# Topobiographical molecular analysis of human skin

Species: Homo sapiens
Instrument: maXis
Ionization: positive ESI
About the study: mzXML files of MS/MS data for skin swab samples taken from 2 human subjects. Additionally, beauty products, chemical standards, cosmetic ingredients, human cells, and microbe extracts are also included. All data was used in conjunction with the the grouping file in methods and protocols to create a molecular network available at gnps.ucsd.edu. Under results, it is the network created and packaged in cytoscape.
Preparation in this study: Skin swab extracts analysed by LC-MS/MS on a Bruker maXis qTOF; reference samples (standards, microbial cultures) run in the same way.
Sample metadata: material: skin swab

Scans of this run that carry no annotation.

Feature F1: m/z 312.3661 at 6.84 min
312.3622 100
272.1531 7
256.2427 10
209.1291 8
149.0581 20
107.0485 8
105.0324 10
97.0966 13

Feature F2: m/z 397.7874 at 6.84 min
396.2678 27
389.2740 38
387.2925 25
379.3257 35
378.3286 100
339.2636 30
333.2482 28
329.1719 28
307.2036 25
296.1744 28
291.2237 30
290.1410 25
289.1206 27
287.1194 25
235.1528 30
231.0909 28
214.1734 27
209.0285 27
206.1383 28
196.1272 27
195.1172 68
191.0583 29
183.0999 29
177.1167 25
158.1262 28
157.1222 34
123.1159 33
115.0740 47

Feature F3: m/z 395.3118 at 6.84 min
389.2704 9
387.2945 7
386.8001 4
379.0982 5
378.3310 20
377.3266 100
353.1725 5
329.1708 4
315.2883 4
241.1910 4
231.0973 4
215.1676 4
206.1419 5
203.1831 4
203.1105 5
202.1048 4
195.1218 34
186.8068 4
178.1196 4
177.1191 4
167.1881 3
157.1208 3
142.9365 4
135.1004 4
131.0831 4
117.0875 4
111.1182 4
105.0340 4

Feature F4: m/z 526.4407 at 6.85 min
523.3506 3
513.3336 3
511.4141 3
510.4058 36
509.4055 100
413.2697 3
329.2010 13
328.2049 18
327.2017 70
316.2954 7
315.2887 9
309.1888 8
283.1686 6
271.2631 8
265.1647 5
243.1589 3
227.2360 8
222.1400 4
221.1380 14
219.1248 6
212.1301 3
195.1193 6
183.2096 8
177.1107 24
155.1013 3
145.1222 6
134.0903 3
133.0853 20

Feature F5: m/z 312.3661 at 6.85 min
312.3625 100
310.3526 4
237.1143 4
236.0807 5
207.1129 5
149.0582 15
105.0300 5
99.9601 7

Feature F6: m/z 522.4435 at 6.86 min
509.4029 100
506.4207 10
505.4157 17
480.4889 9
465.3860 8
463.1292 8
390.2858 9
361.2940 8
347.7165 9
327.2009 60
315.2867 17
298.2448 8
291.2137 8
289.2357 14
262.1933 8
256.9785 10
221.1433 12
218.1839 13
217.1788 24
213.1709 8
186.1270 10
177.1139 18
175.1359 20
146.1243 23
146.0993 11
145.1231 96
133.0859 26
117.0894 11

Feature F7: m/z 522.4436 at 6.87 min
509.4057 60
506.4106 5
505.4081 7
501.1725 5
361.2883 5
327.1999 39
315.2939 5
302.2273 5
290.2333 5
289.2357 14
273.2401 4
271.1671 5
265.1586 6
244.1646 4
233.1803 5
221.1387 8
217.1809 13
205.0780 4
186.1283 5
183.2091 9
177.1119 6
157.1259 7
146.1269 14
145.1226 100
141.1578 4
133.0870 12
131.0650 4
117.0926 10

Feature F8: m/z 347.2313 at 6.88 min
345.3109 16
333.9820 16
333.7095 23
333.3008 100
306.8938 19
304.0687 18
301.2118 16
299.8848 18
290.1358 16
271.1179 17
255.2000 16
250.1059 17
231.0911 53
223.1219 17
213.0838 19
209.1954 17
209.0660 20
203.1083 17
201.9778 17
174.1382 20
174.0901 16
173.1479 16
155.0419 20
151.0953 53
129.0493 17
119.0838 21
116.1194 16
106.0389 16

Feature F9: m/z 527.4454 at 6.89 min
525.8486 6
525.3494 9
511.4142 7
510.4083 18
509.4050 55
505.4005 6
491.3684 7
425.9679 5
329.2068 8
328.2479 5
327.2019 100
315.2921 8
283.1737 11
270.9902 5
265.1667 5
242.1215 7
239.1454 8
221.1379 9
213.2232 6
195.1034 5
184.2154 5
177.1121 16
148.1297 5
134.0889 5
134.0452 7
133.0858 24
113.1312 5
89.0598 5

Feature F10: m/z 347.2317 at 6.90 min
345.2351 9
343.2118 6
335.1856 5
333.2995 100
331.1864 5
329.2824 6
307.1479 12
289.1296 12
275.1197 6
259.1054 6
249.1031 6
247.0849 10
232.1284 7
231.0898 7
203.1098 12
189.1046 5
184.0400 5
182.0898 7
176.1404 6
163.0806 5
151.0949 33
147.0813 7
136.0831 6
134.0567 6
120.0948 5
119.0844 8
115.0067 6
112.9871 5

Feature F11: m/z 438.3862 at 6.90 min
423.3564 7
422.3549 22
421.3541 51
419.8675 3
414.8554 3
395.1870 3
378.3245 3
377.3316 5
374.0251 3
353.1651 3
316.2962 4
289.2052 3
240.1524 9
239.1495 100
227.2320 3
221.1351 7
195.1227 3
183.2102 7
178.1170 3
177.1103 14
171.1705 3
159.1233 3
152.1025 3
151.0997 3
133.0873 22
127.1568 3
109.1051 3
95.0854 3

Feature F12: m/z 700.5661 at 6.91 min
700.5558 100
685.5112 41
647.3799 22
564.7404 19
559.5175 17
437.2851 16
434.5081 16
422.8304 15
382.0072 16
340.2165 17
339.7473 17
338.2135 16
331.2009 19
320.1825 17
265.1676 20
243.1526 32
221.1401 50
219.1189 24
216.8703 19
212.1327 28
190.1203 15
177.1128 62
175.0970 16
173.1554 22
161.0350 15
146.0929 28
133.0874 42
124.0779 19

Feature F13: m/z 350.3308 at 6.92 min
348.7242 11
348.2311 20
347.7302 29
347.2281 15
341.6921 8
336.2965 7
333.2986 27
331.2586 11
310.1727 8
245.2497 7
211.1350 7
205.1660 7
183.2155 8
177.1735 9
167.1021 8
152.0990 11
151.0967 100
133.0865 19
128.1519 8
127.1456 6
125.1359 7
119.0857 7
115.1081 6
113.1308 6
111.1161 7
107.0711 14
105.0706 7
103.8535 9

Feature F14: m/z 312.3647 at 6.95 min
312.3618 100
310.3127 8
297.2617 5
239.1790 8
232.7898 9
203.1803 8
149.0603 31
112.1202 8
109.1050 9
105.0350 8

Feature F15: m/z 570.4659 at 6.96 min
570.4584 100
556.4393 3
555.4312 8
554.4323 25
553.4316 71
529.9890 3
488.3662 5
487.3624 8
372.2268 3
371.2280 14
353.2156 3
327.2037 7
316.2833 3
315.2854 8
309.1922 7
272.2642 3
271.2658 9
265.1684 5
239.1499 3
227.2341 3
221.1379 6
190.1120 3
178.1162 2
177.1132 10
173.1526 7
161.1233 2
133.0870 5
124.0800 7

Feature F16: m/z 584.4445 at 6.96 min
584.4374 100
503.3347 9
491.7850 9
450.1966 9
369.1463 9
336.8620 10
329.9609 9
319.2155 9
292.1609 9
289.1815 9
276.1627 9
236.1416 12
221.1380 13
210.1140 10
200.1312 10
199.1199 10
194.8618 11
193.1145 10
173.1552 34
159.1433 9
146.0970 9
133.0863 29
124.0796 13
117.0899 10
115.1103 10
115.0762 8
111.1183 8
102.0679 9

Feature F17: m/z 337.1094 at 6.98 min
337.1046 100
335.3020 4
335.2729 5
335.2122 4
319.2871 4
139.0515 4
137.1310 4
109.0967 4

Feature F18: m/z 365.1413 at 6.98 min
365.1358 100
363.1393 3
362.9537 3
329.1344 3
324.1650 3
321.1555 4
303.1782 3
252.0560 3
251.0487 10
241.0614 3
161.1334 4
152.0633 3
135.1176 3
97.9665 3

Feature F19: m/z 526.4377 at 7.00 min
526.4300 81
511.4142 8
510.4050 38
509.4030 100
473.3378 7
389.1631 7
387.2672 7
364.2124 7
358.7767 8
339.2857 7
329.2643 7
329.0082 7
328.2071 12
327.2027 15
295.6888 7
271.2590 8
255.1428 7
254.1402 7
237.1357 7
229.1460 13
228.1659 7
222.1429 8
221.1380 12
178.1196 7
177.1154 9
133.0852 35
117.0983 8
95.0835 6

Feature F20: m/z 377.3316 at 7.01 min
377.3263 27
358.2309 4
333.3011 7
327.2975 5
315.2849 4
311.9050 5
289.2771 5
272.2694 4
271.2573 3
256.2300 4
255.2289 11
227.2349 4
196.1263 4
195.1223 100
183.2086 7
182.1327 4
178.1117 6
177.1136 13
151.0968 13
134.0889 6
133.0863 42
127.1490 3
89.0579 4

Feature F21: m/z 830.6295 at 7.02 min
830.6174 100
815.5886 8
814.6028 9
813.5762 10
744.9810 8
519.3466 9
497.3650 7
488.0007 7
472.7930 7
420.7725 8
398.2561 8
357.0691 9
351.2026 8
331.2442 8
309.2282 8
305.1686 8
281.2443 9
273.2076 7
265.8988 7
256.0646 8
244.1520 8
232.1352 8
221.1423 8
208.1413 8
158.1283 10
157.1238 15
157.0809 9
99.0795 11

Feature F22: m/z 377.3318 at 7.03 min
377.3271 65
338.8904 6
333.3035 6
271.3077 6
271.2634 17
263.0826 6
255.2285 6
241.0645 6
227.2414 8
221.1602 5
219.0130 5
196.1254 25
195.1219 100
184.2127 7
183.2216 6
177.1119 16
161.0981 6
157.0161 7
152.1014 6
151.0966 11
135.1008 6
134.0920 11
133.0865 39
127.1475 5
113.1341 6
107.0722 12
97.0986 6
95.0893 8

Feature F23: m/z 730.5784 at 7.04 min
730.5693 100
713.5350 23
529.2845 13
515.1099 11
508.3232 11
482.5436 13
468.3250 11
387.4002 13
386.4024 18
385.4305 12
383.2316 12
313.1985 12
311.2910 16
293.1814 11
265.1613 15
243.1494 16
231.1930 20
227.8807 12
221.1417 18
199.1242 15
177.1119 37
173.1549 12
168.1102 20
146.0927 23
133.0867 27
113.0611 15
109.1051 12
102.0655 16

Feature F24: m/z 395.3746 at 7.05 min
379.3329 9
378.3284 19
377.3264 100
327.3047 8
315.2936 6
255.2108 5
241.1957 11
232.1655 5
227.1790 5
215.1790 8
201.1658 7
197.1275 6
196.1265 16
195.1227 100
189.1784 5
178.1151 8
177.1126 14
159.1220 14
151.0951 13
147.1141 13
145.1009 12
133.1017 8
133.0857 21
131.0877 7
117.0705 10
111.1150 5
105.0709 10
99.1210 5

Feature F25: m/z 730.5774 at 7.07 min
730.5669 100
714.5413 5
713.5414 12
566.6507 3
405.3109 4
392.4646 3
387.4005 3
386.3972 14
368.3878 3
367.2857 3
347.2784 3
316.1715 3
291.2151 5
289.2359 8
265.1663 3
243.1473 3
233.1772 3
232.1929 7
231.1949 18
213.7953 3
178.1183 3
174.1576 6
173.1540 23
157.0510 3
133.0840 6
117.0905 3
115.1100 6
115.0780 4

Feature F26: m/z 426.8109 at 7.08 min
424.3689 19
418.7960 27
418.2870 98
416.3115 37
415.8113 50
407.3007 30
351.7392 18
351.2360 18
347.1696 25
329.1597 19
293.2075 32
288.9516 17
273.1709 17
264.1793 26
261.1577 18
261.0548 17
235.1619 46
233.1744 17
215.1635 42
206.1404 100
186.1227 19
177.1233 17
175.1332 23
173.0458 17
157.1238 55
152.1344 17
137.1101 19
115.0762 44

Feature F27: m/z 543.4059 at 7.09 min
541.4541 48
541.3988 58
540.8962 36
540.4448 32
537.8612 35
537.3589 40
535.8876 43
535.3853 68
534.8851 60
532.8744 28
525.3763 23
519.0014 24
508.0184 23
500.9839 24
494.8338 23
463.7625 23
389.2690 22
341.1926 26
309.1862 25
296.2839 25
294.8518 23
255.1554 23
232.1230 22
190.1175 25
149.0603 25
133.0891 100
124.0799 26
97.0986 21

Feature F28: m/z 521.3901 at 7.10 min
521.3828 100
515.8461 5
515.3444 17
514.3734 13
513.8741 20
513.4372 6
513.3729 38
512.8717 40
485.3428 7
470.8411 6
458.3198 6
422.2379 6
416.3106 5
395.9899 7
393.8169 5
285.2869 5
264.2060 6
252.1632 6
243.1496 5
233.1875 5
221.1377 12
209.1637 5
200.9703 5
191.1277 6
177.1107 8
155.0988 5
133.0858 6
111.0659 6

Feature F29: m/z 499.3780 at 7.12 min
497.4159 11
497.3617 15
494.8434 10
493.8319 20
493.3362 46
493.2059 9
491.8647 14
491.3634 57
490.8588 100
482.8407 11
482.3702 12
482.3375 28
480.2971 11
479.3956 9
437.8300 9
421.1883 11
393.2529 10
385.2081 9
384.2427 13
305.7385 9
254.1466 9
223.1011 9
221.1454 11
188.1326 9
168.1046 9
133.0837 10
131.0718 10
124.0775 9

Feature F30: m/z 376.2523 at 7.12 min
376.2486 100
374.2751 5
368.2713 4
365.7886 6
348.2023 6
347.1791 7
329.1598 5
312.2246 5
311.1910 3
289.1398 5
253.7728 5
249.1056 4
233.1780 4
231.0892 8
231.0672 5
203.1130 6
202.1049 5
170.1679 5
163.0750 5
162.8871 5
133.0824 6
129.0222 5
115.0101 5

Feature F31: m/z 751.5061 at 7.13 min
751.4954 100
749.4814 18
745.4062 17
730.7561 13
701.4020 13
652.8397 13
525.2717 17
506.3216 13
377.2128 17
353.2195 12
341.3386 17
309.1901 20
265.1635 21
221.1384 16
219.1228 21
210.1137 13
201.1112 14
190.1218 18
178.1104 12
177.1118 38
168.1051 17
166.0889 14
155.0982 19
146.0920 17
133.0847 81
124.0785 18
117.0931 18
102.0670 26

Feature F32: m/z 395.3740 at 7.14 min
339.3024 23
329.3191 28
290.2949 29
289.2912 23
287.2741 24
275.2701 47
255.2087 49
241.1970 47
227.1833 37
213.1651 48
199.1455 25
193.1947 27
187.1466 26
173.1346 49
171.1164 23
159.1177 68
157.1025 24
147.1160 70
146.1052 29
145.1021 100
143.0846 29
133.1011 65
131.0861 43
129.0685 32
125.1330 24
107.0863 31
105.0697 71
91.0540 22

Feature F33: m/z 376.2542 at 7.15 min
373.7405 21
357.7831 20
348.2430 22
347.1700 34
337.2161 19
307.1470 40
299.7504 22
295.2515 20
289.1337 45
269.7184 18
249.1035 30
247.0906 19
243.1712 23
237.1020 18
232.1380 20
231.0940 53
213.0758 36
209.0717 32
203.1107 100
174.0935 34
173.1550 31
173.0484 29
145.0697 24
133.0159 32
119.0946 18
117.0907 18
115.0082 20
112.9956 24

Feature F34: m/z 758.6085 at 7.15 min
747.1585 62
534.9437 53
527.7532 55
493.3956 55
486.5348 55
449.4291 64
440.0792 62
439.7623 70
431.0628 55
393.2094 74
383.0571 62
370.2128 53
358.2721 53
346.0241 62
319.8802 60
311.2943 60
306.1974 60
295.9794 70
289.1342 70
274.1806 72
264.8300 62
221.1439 85
221.1129 53
201.1196 51
173.1579 100
157.9542 51
131.0740 51
111.0743 57

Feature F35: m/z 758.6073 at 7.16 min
758.5967 100
755.4998 8
535.5281 8
470.3106 7
456.3172 7
438.8456 7
370.2856 7
357.1968 8
327.2257 8
306.8450 7
291.2171 7
287.1397 7
270.8364 7
265.1634 14
263.1407 7
231.1932 10
221.1360 14
190.1176 7
177.1122 18
175.1050 7
173.1516 15
168.1088 8
161.1178 8
151.0965 7
135.0252 8
133.0855 12
117.0940 7
115.1103 9

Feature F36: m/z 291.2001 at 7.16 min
289.2930 7
180.0699 9
179.0704 60
178.0599 7
162.0594 8
161.0601 100
134.0754 6
133.0645 25
129.0482 8
118.0425 9
105.0748 8
102.0421 9

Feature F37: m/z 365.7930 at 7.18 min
347.3186 42
347.2848 27
331.2011 37
324.3258 36
321.3329 36
307.2492 36
301.2154 32
289.2358 37
251.1919 34
233.1768 75
232.1747 44
231.1947 100
210.0417 32
175.1376 61
173.1530 53
155.0493 32
136.0739 49
133.0917 32
117.0912 56
116.1194 39
115.1082 36

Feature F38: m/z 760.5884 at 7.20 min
760.5787 100
758.5998 21
744.5555 5
743.5512 15
713.5427 4
547.3320 4
441.2646 4
415.2540 4
397.2417 4
385.3664 5
353.2223 4
309.1850 5
303.2477 5
287.1758 5
265.1682 8
263.1569 4
243.1538 5
221.1362 15
199.1252 8
177.1123 26
173.1525 4
168.1039 7
155.0976 7
146.0951 12
133.0858 14
124.0807 6
113.0597 5
102.0677 4

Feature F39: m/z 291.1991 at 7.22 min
196.0349 6
180.0711 15
179.0706 36
178.0617 4
162.0617 15
161.0594 100
133.0634 35
119.0470 10
118.0413 24
103.0547 7
91.0540 6

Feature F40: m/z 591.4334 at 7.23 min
479.2466 12
435.2177 10
430.3867 9
430.2135 10
429.3740 12
413.3706 10
412.3673 30
411.3615 100
380.2727 12
375.6961 9
299.1522 9
270.8514 15
265.1642 12
254.1361 16
236.1192 13
221.1386 20
210.1157 14
199.1246 11
188.1047 20
177.1120 56
168.1058 22
166.0914 13
155.1000 28
146.0943 34
133.0859 57
131.0719 11
124.0803 20
102.0682 12

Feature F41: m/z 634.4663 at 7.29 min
634.4580 100
573.3586 11
558.2962 11
380.2823 21
355.7896 11
353.2127 11
309.1851 13
279.8242 19
276.1616 16
265.1617 14
254.1438 16
243.1519 19
232.1293 25
221.1379 56
199.1255 31
190.1184 17
188.1011 14
179.1097 12
178.1195 11
177.1126 77
168.1088 23
166.0932 22
155.0981 12
146.0936 22
144.0790 17
133.0858 84
124.0794 41
102.0679 12

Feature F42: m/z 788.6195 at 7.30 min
788.6121 100
771.5831 7
757.3894 6
737.9765 6
621.7100 6
562.1879 6
513.6541 6
464.8170 6
438.2216 6
384.2336 7
369.2997 8
366.2190 6
365.3102 6
351.2291 6
291.2333 10
290.2438 8
265.1636 6
263.1377 7
243.1437 6
231.1979 9
225.1640 6
196.9994 6
196.0824 7
177.1125 6
173.1547 25
168.1100 6
165.9875 6
115.1120 8

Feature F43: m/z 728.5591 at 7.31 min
714.5448 43
713.5435 38
406.2994 25
353.2156 30
347.2798 36
333.1925 23
287.6827 24
274.1801 30
265.1635 38
256.1627 30
251.0814 35
243.1593 38
231.1940 56
222.1435 27
221.1401 40
219.1300 35
199.1244 50
190.1224 27
188.1001 26
177.1125 87
173.1545 90
168.1087 30
146.0947 30
133.0859 100
124.0820 28
117.0910 40
113.0617 37
102.0677 44

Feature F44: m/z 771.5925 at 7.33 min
771.5958 15
726.6881 10
553.3320 11
515.5343 12
454.7091 10
347.2756 11
343.8863 10
335.9396 10
289.2360 26
265.1598 16
243.1513 18
233.1747 11
232.2002 20
231.1945 75
178.1171 14
177.1125 19
175.1351 25
174.1558 15
173.1526 100
172.0665 9
168.1021 10
166.0872 10
159.1332 17
133.0829 22
117.0923 23
115.1125 28
103.0810 10
102.0662 15

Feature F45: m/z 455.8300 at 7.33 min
453.3932 47
453.1969 30
447.8111 84
447.3091 73
444.8362 41
436.3698 70
429.2827 33
413.3684 28
293.1963 70
290.7214 30
289.2256 25
278.1521 26
273.2027 37
264.1757 32
261.7107 27
256.1601 32
255.1606 25
249.1008 26
244.1579 26
235.1614 76
215.1631 35
214.0281 27
206.1406 64
186.1228 32
175.1392 31
158.1232 31
157.1218 100
133.0137 27

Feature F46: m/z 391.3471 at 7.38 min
347.3106 12
329.3078 9
303.2876 10
295.2605 18
285.2784 17
241.2519 13
233.1767 13
225.1102 8
197.2265 22
197.1276 9
196.1239 21
195.1233 100
177.1110 44
173.1529 15
165.0946 8
156.1803 9
155.1781 9
151.0954 27
149.0409 8
141.1661 20
133.0857 63
127.1524 8
120.1254 8
117.0904 16
116.9478 8
115.1097 15
111.1204 8
107.0692 15

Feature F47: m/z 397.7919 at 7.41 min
397.7860 38
387.2806 28
383.4024 24
382.4013 79
369.2660 36
352.3912 100
349.2513 38
347.2774 40
338.3825 25
289.2415 39
253.9914 24
243.1743 43
233.1763 43
231.1956 74
231.0582 25
215.1261 46
214.1569 53
212.1765 24
191.1635 24
185.8381 23
185.1352 68
175.1323 48
173.1540 90
157.1234 25
117.0905 58
115.1112 63

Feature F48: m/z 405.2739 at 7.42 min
405.2692 100
397.7869 5
397.2872 8
395.3099 5
394.8117 4
348.1815 5
347.1768 11
307.1422 7
303.1473 3
289.1323 7
287.1096 3
271.1230 3
261.1574 5
249.1009 5
236.1235 3
231.1955 6
231.0876 6
214.1553 4
204.1196 3
203.1111 9
194.1106 2
174.0901 2
173.1533 4
171.1357 11
154.0717 2
125.0538 3
117.0917 4
115.1112 8

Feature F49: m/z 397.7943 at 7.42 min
388.2688 21
386.7903 40
383.4015 28
382.4005 70
382.2523 21
371.2404 21
364.3896 39
352.3952 39
347.2825 28
307.2402 22
301.2188 25
289.2595 21
272.1981 22
250.2097 27
234.1788 23
233.1735 70
232.1954 23
231.1949 44
214.1581 56
185.1332 39
175.1317 36
174.1518 21
173.1528 100
157.0710 21
135.0530 21
115.1132 33
94.0723 21

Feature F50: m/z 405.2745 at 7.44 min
405.2691 100
397.7896 4
397.2930 5
394.8090 6
348.2210 2
348.1790 3
347.1728 6
307.1408 3
305.1340 2
299.2327 3
289.2348 3
289.1313 6
287.1382 2
243.1785 6
232.1296 2
231.1991 2
215.1582 2
215.1290 3
214.1541 6
208.1931 2
204.1167 2
203.1131 8
177.1076 2
175.1335 3
174.0941 3
173.1550 5
173.0469 4
115.1115 4

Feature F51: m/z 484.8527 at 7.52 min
484.8487 100
482.8724 23
482.3654 23
477.3364 14
476.8360 46
476.3335 83
474.8596 22
474.3560 34
473.8579 77
430.2792 8
429.2869 11
373.3719 8
331.2515 8
293.2052 12
290.7244 11
274.2138 12
273.2054 13
264.1838 23
249.1018 9
235.1579 21
233.1765 9
215.1633 20
206.1349 15
177.1193 15
159.1384 13
157.1215 72
